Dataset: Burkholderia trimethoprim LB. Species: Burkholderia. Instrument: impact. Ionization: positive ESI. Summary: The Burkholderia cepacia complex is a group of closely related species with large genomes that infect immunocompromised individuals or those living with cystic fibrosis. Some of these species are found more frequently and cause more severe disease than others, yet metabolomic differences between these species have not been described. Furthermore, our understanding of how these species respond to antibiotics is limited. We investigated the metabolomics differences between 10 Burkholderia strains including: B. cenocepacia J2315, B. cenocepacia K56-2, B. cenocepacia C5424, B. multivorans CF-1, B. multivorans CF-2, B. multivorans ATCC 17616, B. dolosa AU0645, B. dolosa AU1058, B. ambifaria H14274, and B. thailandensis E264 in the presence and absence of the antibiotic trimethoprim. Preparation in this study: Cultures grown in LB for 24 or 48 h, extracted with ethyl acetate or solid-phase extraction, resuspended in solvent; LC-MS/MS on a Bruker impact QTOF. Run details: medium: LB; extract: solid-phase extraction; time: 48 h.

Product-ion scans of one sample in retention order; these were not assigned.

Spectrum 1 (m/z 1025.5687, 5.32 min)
M/Z | I(rel)
---: | ---:
1025.569 | 100
583.325 | 52
827.432 | 49
828.435 | 21
455.266 | 19
584.328 | 17
342.182 | 13
781.463 | 12
245.114 | 8
555.331 | 7
682.394 | 7
472.292 | 6
486.271 | 6
782.466 | 5
653.404 | 5
456.270 | 5
829.438 | 5
355.162 | 5
427.271 | 4
199.144 | 4
585.332 | 3
373.173 | 3

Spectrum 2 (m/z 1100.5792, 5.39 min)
M/Z | I(rel)
---: | ---:
594.326 | 100
1100.583 | 100
365.219 | 42
595.329 | 30
337.224 | 20
838.449 | 18
609.341 | 17
230.114 | 15
366.222 | 8
839.451 | 8
360.192 | 7
245.129 | 7
871.474 | 6
577.300 | 6
263.139 | 6
610.343 | 6
440.251 | 5
596.331 | 5
217.134 | 5
399.203 | 4
338.227 | 4
872.477 | 3

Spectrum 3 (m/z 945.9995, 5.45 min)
M/Z | I(rel)
---: | ---:
790.414 | 100
791.418 | 45
383.230 | 39
440.252 | 39
594.328 | 21
792.421 | 14
365.220 | 13
229.156 | 12
441.255 | 10
684.375 | 10
286.177 | 9
838.447 | 8
384.234 | 8
337.224 | 7
595.330 | 7
245.128 | 6
230.114 | 5
360.193 | 5
685.376 | 5
261.124 | 5
263.140 | 4
217.134 | 4

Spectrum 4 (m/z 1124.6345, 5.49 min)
M/Z | I(rel)
---: | ---:
1124.637 | 100
926.499 | 35
583.326 | 28
927.503 | 18
781.461 | 13
344.182 | 10
455.266 | 9
342.182 | 9
584.329 | 8
782.465 | 6
472.243 | 5
928.506 | 5
454.230 | 4
472.293 | 3
653.404 | 3
456.270 | 3
682.395 | 3
555.332 | 3
486.272 | 2
199.145 | 2
585.331 | 2
427.270 | 2

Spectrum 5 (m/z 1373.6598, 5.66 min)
M/Z | I(rel)
---: | ---:
1373.658 | 100
440.250 | 13
934.415 | 10
935.415 | 4
441.254 | 3
553.334 | 2
916.403 | 1
1145.508 | 1
229.155 | 1
936.421 | 1

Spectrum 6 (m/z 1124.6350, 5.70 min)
M/Z | I(rel)
---: | ---:
1124.635 | 100
926.498 | 37
583.325 | 37
927.501 | 19
781.462 | 16
455.266 | 13
584.328 | 11
344.182 | 10
342.181 | 9
782.465 | 7
472.240 | 7
928.503 | 5
653.403 | 5
454.230 | 4
682.393 | 4
472.292 | 4
456.270 | 3
555.331 | 3
199.144 | 3
585.331 | 3
486.272 | 2
654.405 | 2

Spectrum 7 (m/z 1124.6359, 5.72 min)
M/Z | I(rel)
---: | ---:
1124.634 | 100
583.324 | 39
926.497 | 39
927.501 | 20
781.461 | 18
455.264 | 12
584.327 | 12
344.181 | 10
342.181 | 9
782.463 | 8
472.240 | 7
928.503 | 5
653.403 | 5
454.230 | 5
682.393 | 4
555.330 | 3
456.269 | 3
472.292 | 3
486.272 | 3
585.330 | 3
199.143 | 2
455.221 | 2

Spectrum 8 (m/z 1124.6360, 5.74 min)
M/Z | I(rel)
---: | ---:
1124.634 | 100
583.324 | 42
926.498 | 40
927.501 | 19
781.461 | 19
584.326 | 14
455.265 | 13
344.181 | 11
342.181 | 10
782.465 | 8
472.240 | 7
653.402 | 6
928.503 | 5
682.393 | 5
454.229 | 5
555.330 | 4
472.291 | 4
456.268 | 3
486.271 | 3
585.329 | 3
654.404 | 3
199.144 | 3

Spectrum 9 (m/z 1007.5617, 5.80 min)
M/Z | I(rel)
---: | ---:
889.480 | 100
383.229 | 85
890.484 | 54
627.351 | 23
926.496 | 20
384.233 | 19
891.487 | 14
229.154 | 9
781.460 | 9
628.353 | 9
927.501 | 8
245.128 | 7
583.324 | 6
360.193 | 6
782.461 | 4
472.242 | 4
399.203 | 4
344.182 | 3
892.486 | 3
263.139 | 3

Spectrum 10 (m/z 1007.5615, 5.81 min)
M/Z | I(rel)
---: | ---:
889.479 | 100
383.229 | 89
890.481 | 50
627.352 | 24
926.495 | 19
384.232 | 19
891.489 | 14
229.155 | 11
927.498 | 9
781.461 | 8
628.353 | 8
245.130 | 7
583.323 | 6
360.191 | 6
217.133 | 4
472.244 | 4
399.202 | 4
263.139 | 4
385.236 | 4
286.176 | 3

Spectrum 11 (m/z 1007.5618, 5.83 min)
M/Z | I(rel)
---: | ---:
889.480 | 100
383.229 | 85
890.484 | 52
627.352 | 25
926.497 | 20
384.233 | 19
891.485 | 14
628.354 | 10
229.155 | 10
781.463 | 9
927.503 | 9
583.324 | 6
245.128 | 5
360.194 | 5
399.202 | 4
782.467 | 4
385.234 | 3
217.132 | 3
892.493 | 3
344.184 | 3

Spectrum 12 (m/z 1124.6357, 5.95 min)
M/Z | I(rel)
---: | ---:
1124.637 | 100
926.501 | 62
583.325 | 56
781.463 | 33
927.504 | 31
584.328 | 18
455.266 | 15
782.466 | 14
344.182 | 12
342.182 | 11
653.404 | 9
928.506 | 8
472.240 | 8
682.394 | 8
454.230 | 6
555.331 | 5
472.292 | 4
585.330 | 4
456.270 | 4
486.272 | 4
654.406 | 4
783.469 | 3

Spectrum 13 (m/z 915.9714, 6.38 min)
M/Z | I(rel)
---: | ---:
230.114 | 100
915.969 | 99
231.117 | 12
337.224 | 12
70.065 | 12
365.220 | 11
245.126 | 10
217.133 | 9
233.096 | 8
594.327 | 7
183.149 | 7
229.154 | 5
261.092 | 5
213.089 | 4
244.129 | 4
185.093 | 3

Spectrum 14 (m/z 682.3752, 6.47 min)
M/Z | I(rel)
---: | ---:
244.130 | 100
682.378 | 34
147.077 | 17
70.065 | 15
245.133 | 15
226.156 | 12
229.155 | 8
561.342 | 5
217.135 | 5
227.104 | 5
561.844 | 5
86.097 | 5
116.071 | 5
230.115 | 4

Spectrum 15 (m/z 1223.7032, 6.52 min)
M/Z | I(rel)
---: | ---:
1223.704 | 100
926.499 | 25
583.325 | 17
880.530 | 13
927.500 | 12
455.266 | 7
342.181 | 6
881.533 | 6
584.328 | 6
344.181 | 6
472.240 | 5
752.471 | 5
928.503 | 3
682.396 | 3
395.267 | 3
753.474 | 2
1025.567 | 2
456.270 | 2
454.229 | 2
555.334 | 2
199.143 | 2
1221.685 | 2

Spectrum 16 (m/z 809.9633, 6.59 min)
M/Z | I(rel)
---: | ---:
360.192 | 100
809.964 | 26
263.139 | 24
361.195 | 19
215.139 | 11
70.065 | 9
229.155 | 8
200.140 | 5
244.130 | 4
255.113 | 4
264.143 | 4
116.071 | 4
459.262 | 4
211.144 | 3
283.108 | 3
511.255 | 3
72.080 | 3
228.134 | 3

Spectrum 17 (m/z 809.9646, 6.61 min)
M/Z | I(rel)
---: | ---:
360.192 | 100
263.139 | 21
809.963 | 21
361.196 | 19
229.155 | 8
215.139 | 8
70.065 | 6
200.140 | 5
459.261 | 4
255.113 | 3
244.129 | 3
264.142 | 3
383.228 | 3

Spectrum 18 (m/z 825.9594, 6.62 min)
M/Z | I(rel)
---: | ---:
344.182 | 100
825.957 | 68
725.419 | 46
227.103 | 37
230.114 | 30
296.198 | 19
331.162 | 18
583.326 | 18
726.421 | 17
345.186 | 16
199.108 | 13
229.155 | 12
70.065 | 11
395.266 | 10
244.130 | 9
229.119 | 9
626.350 | 9
455.268 | 8
197.129 | 8
397.248 | 8
247.130 | 7
245.128 | 6

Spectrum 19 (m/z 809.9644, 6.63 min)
M/Z | I(rel)
---: | ---:
360.192 | 100
263.139 | 21
361.195 | 19
809.964 | 18
229.155 | 8
215.139 | 6
70.065 | 5
459.261 | 4
383.230 | 4
200.139 | 3

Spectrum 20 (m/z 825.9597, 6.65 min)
M/Z | I(rel)
---: | ---:
344.182 | 100
825.958 | 63
725.419 | 49
227.103 | 32
230.114 | 27
583.325 | 21
296.197 | 18
726.422 | 18
331.161 | 16
345.186 | 16
229.119 | 10
199.108 | 10
395.266 | 10
70.065 | 9
626.352 | 9
197.129 | 9
455.267 | 8
584.329 | 7
247.129 | 6
342.182 | 6
707.408 | 6
397.245 | 6

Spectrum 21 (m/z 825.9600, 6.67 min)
M/Z | I(rel)
---: | ---:
344.182 | 100
825.958 | 57
725.419 | 50
227.103 | 33
230.114 | 23
583.325 | 22
726.422 | 18
296.198 | 18
331.162 | 18
345.185 | 16
395.266 | 12
199.108 | 10
626.351 | 9
229.118 | 9
197.129 | 8
584.329 | 8
70.065 | 8
455.265 | 8
397.246 | 7
342.182 | 7
707.410 | 7
496.315 | 6

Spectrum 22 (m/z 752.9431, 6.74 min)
M/Z | I(rel)
---: | ---:
360.192 | 100
263.139 | 31
361.196 | 22
752.943 | 20
70.065 | 12
229.155 | 10
329.256 | 5
230.115 | 5
211.145 | 5
183.150 | 5
215.140 | 4
116.071 | 4
126.055 | 4
459.261 | 4
72.080 | 3

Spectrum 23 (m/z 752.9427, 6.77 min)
M/Z | I(rel)
---: | ---:
360.192 | 100
263.139 | 28
361.196 | 20
752.941 | 18
70.065 | 11
229.155 | 9
264.142 | 6
211.143 | 5
459.261 | 4
197.130 | 4
183.150 | 3
244.129 | 3
72.081 | 3

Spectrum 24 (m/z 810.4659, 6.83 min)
M/Z | I(rel)
---: | ---:
360.193 | 100
263.139 | 23
361.196 | 21
810.465 | 13
459.262 | 4
200.140 | 4
70.065 | 4
264.143 | 3

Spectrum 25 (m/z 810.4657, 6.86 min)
M/Z | I(rel)
---: | ---:
360.192 | 100
263.139 | 23
361.195 | 21
810.463 | 13
264.142 | 4
70.065 | 4
200.140 | 4
362.198 | 3
459.261 | 3

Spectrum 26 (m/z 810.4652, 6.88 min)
M/Z | I(rel)
---: | ---:
360.192 | 100
263.139 | 25
361.195 | 22
810.463 | 15
70.065 | 5
200.139 | 4
264.143 | 4
459.259 | 3
228.135 | 3

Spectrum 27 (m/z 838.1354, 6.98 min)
M/Z | I(rel)
---: | ---:
245.114 | 100
838.135 | 48
246.117 | 13
70.065 | 11
653.362 | 10
229.156 | 10
583.325 | 8
821.423 | 7
342.183 | 6
827.428 | 5
455.268 | 5
584.329 | 5
340.161 | 4
101.071 | 4
120.081 | 4

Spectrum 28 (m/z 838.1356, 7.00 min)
M/Z | I(rel)
---: | ---:
245.113 | 100
838.133 | 54
246.116 | 13
70.065 | 11
653.362 | 9
583.325 | 9
827.432 | 8
340.163 | 6
226.118 | 6
342.181 | 6
455.266 | 6
229.155 | 6
821.417 | 5
101.071 | 5
453.246 | 4
86.097 | 4
197.130 | 3
120.080 | 3

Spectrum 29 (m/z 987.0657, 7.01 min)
M/Z | I(rel)
---: | ---:
245.113 | 100
987.063 | 87
246.117 | 12
827.430 | 11
583.324 | 11
984.479 | 8
985.482 | 7
342.181 | 6
455.267 | 5
373.172 | 5
828.436 | 5
355.163 | 5
584.325 | 4
70.065 | 4

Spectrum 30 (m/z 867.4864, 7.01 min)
M/Z | I(rel)
---: | ---:
244.129 | 100
867.485 | 46
245.132 | 17
360.193 | 9
147.077 | 8
440.250 | 7
229.155 | 6
227.102 | 5
70.065 | 4

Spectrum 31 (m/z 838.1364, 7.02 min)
M/Z | I(rel)
---: | ---:
245.113 | 100
838.134 | 48
246.118 | 11
583.327 | 10
653.361 | 9
70.065 | 8
827.429 | 7
342.182 | 6
340.164 | 6
453.248 | 6
229.155 | 5
226.119 | 4
821.420 | 4
455.265 | 4
828.432 | 4
654.366 | 4
101.071 | 4
197.129 | 3
86.096 | 3

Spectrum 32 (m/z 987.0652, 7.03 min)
M/Z | I(rel)
---: | ---:
245.113 | 100
987.062 | 79
583.326 | 10
246.116 | 10
827.430 | 9
985.488 | 6
984.482 | 6
342.181 | 5
455.265 | 5
828.434 | 5
373.172 | 5
355.161 | 4
70.065 | 4
584.326 | 3

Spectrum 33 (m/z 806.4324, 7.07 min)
M/Z | I(rel)
---: | ---:
230.113 | 100
806.432 | 32
70.065 | 13
231.116 | 10
365.219 | 8
337.225 | 7
594.325 | 7
611.352 | 6
211.144 | 6
213.087 | 5
229.154 | 5
183.149 | 4
215.139 | 4
133.060 | 3
155.081 | 3

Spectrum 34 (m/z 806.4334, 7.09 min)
M/Z | I(rel)
---: | ---:
230.113 | 100
806.431 | 28
70.065 | 12
231.116 | 9
611.353 | 7
183.149 | 5
594.325 | 5
365.218 | 5
213.087 | 5
337.223 | 5
155.082 | 4
774.415 | 3
310.213 | 3

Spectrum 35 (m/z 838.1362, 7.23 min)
M/Z | I(rel)
---: | ---:
245.113 | 100
838.133 | 63
246.117 | 17
583.327 | 11
229.155 | 10
653.361 | 10
70.065 | 8
342.182 | 7
455.266 | 6
226.120 | 6
340.161 | 6
453.247 | 5

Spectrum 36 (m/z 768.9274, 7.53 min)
M/Z | I(rel)
---: | ---:
245.113 | 100
768.923 | 29
344.182 | 19
70.065 | 17
710.423 | 16
227.103 | 12
246.117 | 11
583.320 | 11
229.155 | 10
767.105 | 9
607.416 | 6
455.268 | 6
310.213 | 6
296.197 | 6
199.108 | 5
211.144 | 5
197.129 | 5
86.096 | 5
230.114 | 5
101.071 | 5
120.079 | 4

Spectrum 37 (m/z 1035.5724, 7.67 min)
M/Z | I(rel)
---: | ---:
245.113 | 100
1035.573 | 96
827.428 | 21
583.326 | 17
246.116 | 14
1032.605 | 9
828.429 | 7
930.522 | 7
344.181 | 6
409.247 | 6
455.264 | 6
229.156 | 6
373.173 | 6
638.349 | 5
584.330 | 5
930.019 | 5
355.163 | 4

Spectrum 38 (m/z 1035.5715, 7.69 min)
M/Z | I(rel)
---: | ---:
245.113 | 100
1035.571 | 72
827.429 | 14
583.326 | 11
246.116 | 11
373.174 | 7
1032.608 | 7
229.155 | 6
638.352 | 6
828.429 | 5
409.245 | 5
344.182 | 4
455.267 | 4
930.518 | 4
342.183 | 4
1033.608 | 4
308.196 | 4
70.064 | 4
584.326 | 4
355.161 | 4
308.161 | 3

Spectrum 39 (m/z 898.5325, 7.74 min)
M/Z | I(rel)
---: | ---:
898.532 | 100
344.183 | 62
227.103 | 18
345.186 | 12
245.113 | 9
583.322 | 7
869.559 | 7
229.153 | 6
70.065 | 6
230.112 | 6
199.109 | 5
251.149 | 5

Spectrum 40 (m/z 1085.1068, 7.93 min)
M/Z | I(rel)
---: | ---:
344.182 | 100
1085.103 | 92
926.498 | 15
345.185 | 15
227.103 | 14
583.325 | 13
638.352 | 8
1032.611 | 7
927.500 | 7
308.198 | 6
409.244 | 6
980.050 | 6
472.242 | 5
1083.547 | 5
1033.611 | 5
584.330 | 5
247.128 | 5
245.113 | 4
308.160 | 3
342.180 | 3
70.064 | 3

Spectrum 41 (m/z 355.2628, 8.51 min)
M/Z | I(rel)
---: | ---:
355.263 | 100
119.085 | 13
107.086 | 12
145.101 | 11
116.071 | 10
158.093 | 9
95.085 | 8
159.116 | 8
213.163 | 8
185.133 | 8
175.118 | 8
70.064 | 7
133.101 | 7
112.087 | 6
147.118 | 6
105.069 | 6
171.117 | 6
199.148 | 5

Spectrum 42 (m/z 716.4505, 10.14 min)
M/Z | I(rel)
---: | ---:
142.026 | 100
716.447 | 71
698.438 | 27
699.442 | 9
117.091 | 5

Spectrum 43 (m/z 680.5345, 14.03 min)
M/Z | I(rel)
---: | ---:
353.266 | 100
350.258 | 49
231.143 | 40
515.394 | 37
515.896 | 25
350.759 | 17
354.270 | 14
112.028 | 10
516.400 | 7
351.262 | 6
223.049 | 3

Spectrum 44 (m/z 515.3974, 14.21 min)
M/Z | I(rel)
---: | ---:
350.257 | 100
350.759 | 41
515.395 | 35
231.143 | 34
112.028 | 28
223.049 | 18
387.242 | 16
295.194 | 14
131.002 | 11
313.206 | 10
351.261 | 10
95.085 | 7
331.215 | 5
240.147 | 5
85.101 | 5
71.085 | 3
109.101 | 3
121.033 | 3

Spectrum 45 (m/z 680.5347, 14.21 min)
M/Z | I(rel)
---: | ---:
353.266 | 100
350.258 | 62
515.395 | 28
350.760 | 26
515.896 | 20
354.269 | 14
231.143 | 11
516.398 | 6
351.260 | 6

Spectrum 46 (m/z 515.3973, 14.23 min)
M/Z | I(rel)
---: | ---:
350.257 | 100
350.758 | 39
231.143 | 35
515.394 | 35
112.028 | 25
223.049 | 20
295.194 | 16
131.001 | 15
387.242 | 14
351.259 | 11
313.205 | 10
85.101 | 6
331.215 | 6
95.085 | 4
240.147 | 4
313.272 | 4
405.251 | 4
388.245 | 3

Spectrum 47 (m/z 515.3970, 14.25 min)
M/Z | I(rel)
---: | ---:
350.257 | 100
515.393 | 40
231.143 | 38
350.759 | 37
112.028 | 24
223.049 | 21
295.194 | 17
387.242 | 14
313.205 | 14
131.001 | 12
351.260 | 11
331.216 | 8
95.085 | 6
85.101 | 5
313.274 | 4
240.148 | 4
109.101 | 3

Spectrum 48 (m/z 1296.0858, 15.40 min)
M/Z | I(rel)
---: | ---:
659.286 | 100
1296.083 | 42
660.290 | 36
977.936 | 30
977.435 | 25
978.437 | 16
637.305 | 11
1294.107 | 7
1293.599 | 7
978.935 | 7
661.291 | 7
975.454 | 6
974.956 | 6
638.307 | 5
1293.099 | 5
975.960 | 4
659.788 | 3

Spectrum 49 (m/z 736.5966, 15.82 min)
M/Z | I(rel)
---: | ---:
381.297 | 100
378.289 | 28
382.301 | 19
557.441 | 17
557.943 | 15
378.791 | 14
558.445 | 6
379.294 | 4
245.159 | 3

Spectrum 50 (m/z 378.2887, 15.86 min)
M/Z | I(rel)
---: | ---:
378.288 | 100
131.001 | 30
341.305 | 27
267.269 | 26
323.224 | 21
112.028 | 19
341.238 | 18
95.085 | 18
109.101 | 12
359.315 | 11

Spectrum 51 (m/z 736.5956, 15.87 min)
M/Z | I(rel)
---: | ---:
381.297 | 100
378.289 | 27
382.301 | 19
557.441 | 18
378.791 | 12
557.941 | 11
558.443 | 5
379.291 | 4
245.158 | 3

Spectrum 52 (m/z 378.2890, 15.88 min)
M/Z | I(rel)
---: | ---:
378.288 | 100
323.225 | 22
341.305 | 22
131.001 | 22
112.027 | 16
341.237 | 16
267.266 | 15

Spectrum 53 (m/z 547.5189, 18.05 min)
M/Z | I(rel)
---: | ---:
210.185 | 100
547.520 | 19
211.188 | 12
227.213 | 11
95.085 | 4

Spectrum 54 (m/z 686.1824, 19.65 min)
M/Z | I(rel)
---: | ---:
223.064 | 100
281.052 | 81
355.071 | 70
371.102 | 56
207.033 | 53
299.063 | 51
225.044 | 40
73.047 | 37
267.000 | 30
356.070 | 26
297.084 | 24
285.010 | 23
686.182 | 23
282.052 | 22
224.066 | 19
341.018 | 17
372.104 | 15
373.097 | 12
300.064 | 12
359.030 | 11
283.049 | 10
429.088 | 9

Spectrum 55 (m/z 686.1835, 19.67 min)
M/Z | I(rel)
---: | ---:
223.064 | 100
281.052 | 84
355.071 | 70
371.102 | 54
299.062 | 53
207.033 | 47
225.044 | 43
73.046 | 35
267.000 | 28
686.182 | 23
297.082 | 21
356.072 | 21
282.052 | 21
285.010 | 20
224.065 | 19
372.101 | 15
341.018 | 15
373.087 | 14
300.062 | 14
283.049 | 11
359.028 | 11
429.089 | 10

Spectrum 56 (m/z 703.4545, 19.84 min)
M/Z | I(rel)
---: | ---:
703.454 | 100
119.086 | 3

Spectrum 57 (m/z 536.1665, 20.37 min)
M/Z | I(rel)
---: | ---:
281.051 | 100
147.066 | 66
299.062 | 59
149.045 | 42
73.047 | 31
503.109 | 23
282.053 | 23
326.966 | 15
300.063 | 14
221.085 | 14
519.142 | 13
536.166 | 12
504.108 | 11
283.048 | 11
344.977 | 9
207.032 | 9
225.043 | 8
301.060 | 7
341.019 | 7
239.096 | 7
148.067 | 7
223.064 | 6

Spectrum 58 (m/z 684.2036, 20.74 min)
M/Z | I(rel)
---: | ---:
73.047 | 100
684.202 | 81
341.019 | 81
221.085 | 78
147.066 | 65
359.029 | 55
207.032 | 47
429.089 | 47
149.045 | 42
355.070 | 38
225.044 | 36
266.999 | 35
281.052 | 32
342.018 | 25
285.010 | 24
239.095 | 24
299.063 | 19
430.090 | 17
222.086 | 15
400.986 | 15
343.015 | 15
360.031 | 14

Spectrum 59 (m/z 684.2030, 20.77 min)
M/Z | I(rel)
---: | ---:
341.018 | 100
684.202 | 99
73.047 | 99
221.085 | 88
147.066 | 75
359.029 | 58
429.089 | 55
207.033 | 51
149.045 | 50
355.071 | 45
267.000 | 42
225.043 | 37
281.052 | 34
239.095 | 29
342.020 | 27
299.063 | 23
285.010 | 23
222.085 | 19
430.091 | 17
360.030 | 17
223.065 | 15
400.986 | 15

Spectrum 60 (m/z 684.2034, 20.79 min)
M/Z | I(rel)
---: | ---:
73.047 | 100
684.202 | 97
341.018 | 92
221.084 | 82
147.066 | 78
359.029 | 53
429.089 | 52
207.033 | 50
355.071 | 46
149.045 | 41
266.999 | 39
281.052 | 36
225.043 | 35
342.018 | 28
239.095 | 26
285.010 | 21
430.090 | 19
299.063 | 19
222.086 | 16
343.016 | 15
360.029 | 14
356.070 | 14

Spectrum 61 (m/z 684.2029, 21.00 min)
M/Z | I(rel)
---: | ---:
73.047 | 100
684.202 | 95
341.019 | 86
221.084 | 82
147.066 | 74
359.030 | 58
429.089 | 56
207.033 | 45
149.045 | 44
225.043 | 42
355.070 | 41
267.000 | 37
281.052 | 35
239.095 | 28
342.020 | 24
285.009 | 23
299.062 | 23
430.089 | 17
360.030 | 17
222.086 | 14
400.985 | 13
223.064 | 13
